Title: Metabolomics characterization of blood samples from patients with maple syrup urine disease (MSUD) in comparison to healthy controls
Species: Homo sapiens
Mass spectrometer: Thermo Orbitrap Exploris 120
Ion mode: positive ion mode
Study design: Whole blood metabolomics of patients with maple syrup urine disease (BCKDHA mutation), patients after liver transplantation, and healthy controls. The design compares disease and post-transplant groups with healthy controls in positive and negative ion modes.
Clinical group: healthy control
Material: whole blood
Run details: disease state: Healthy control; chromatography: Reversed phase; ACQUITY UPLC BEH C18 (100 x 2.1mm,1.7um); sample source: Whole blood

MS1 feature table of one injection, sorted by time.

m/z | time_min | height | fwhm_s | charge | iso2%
684.5705 | 0.49 | 2.5e5 | 1 | - | -
700.5443 | 0.49 | 2.4e5 | 1 | - | -
198.8760 | 0.49 | 2.1e5 | 3 | - | -
558.6242 | 0.49 | 2.1e5 | 1 | - | -
348.7170 | 0.49 | 2.0e5 | 1 | - | -
364.7878 | 0.49 | 2.0e5 | 1 | - | -
442.7150 | 0.49 | 1.9e5 | 1 | - | -
98.9190 | 0.49 | 1.5e6 | 3 | - | -
196.1056 | 0.49 | 1.3e6 | 1 | - | -
208.9725 | 0.49 | 7.8e5 | 2 | - | -
472.6655 | 0.49 | 7.2e5 | 2 | - | -
456.6916 | 0.49 | 6.5e5 | 2 | - | -
314.7715 | 0.49 | 6.1e5 | 2 | - | -
380.7617 | 0.49 | 5.9e5 | 2 | - | -
312.7743 | 0.49 | 5.8e5 | 1 | - | -
328.7483 | 0.49 | 5.7e5 | 2 | - | -
165.9667 | 0.49 | 5.2e5 | 1 | - | -
458.6888 | 0.49 | 4.1e5 | 1 | - | -
454.6943 | 0.49 | 4.0e5 | 1 | - | -
206.0552 | 0.49 | 3.8e5 | 1 | - | -
404.6781 | 0.49 | 3.8e5 | 2 | - | -
346.7195 | 0.49 | 3.5e5 | 2 | - | -
80.9479 | 0.49 | 3.4e5 | 3 | - | -
332.7429 | 0.49 | 3.3e5 | 2 | - | -
316.7688 | 0.49 | 3.1e5 | 1 | - | -
530.6243 | 0.49 | 3.0e5 | 1 | - | -
344.7222 | 0.49 | 3.0e5 | 1 | - | -
298.7974 | 0.49 | 2.9e5 | 1 | - | -
406.6753 | 0.49 | 2.9e5 | 1 | - | -
235.0594 | 0.49 | 2.9e5 | 1 | - | -
296.8005 | 0.49 | 2.8e5 | 2 | - | -
242.8364 | 0.49 | 2.2e5 | 2 | - | -
241.0084 | 0.50 | 6.8e5 | 1 | - | -
191.0402 | 0.50 | 6.4e5 | 2 | - | -
388.7040 | 0.50 | 5.8e5 | 2 | - | -
192.9986 | 0.50 | 5.4e5 | 2 | - | -
165.9877 | 0.50 | 4.6e5 | 2 | - | -
386.7070 | 0.50 | 4.2e5 | 1 | - | -
446.6627 | 0.50 | 4.0e5 | 1 | - | -
464.6337 | 0.50 | 3.6e5 | 1 | - | -
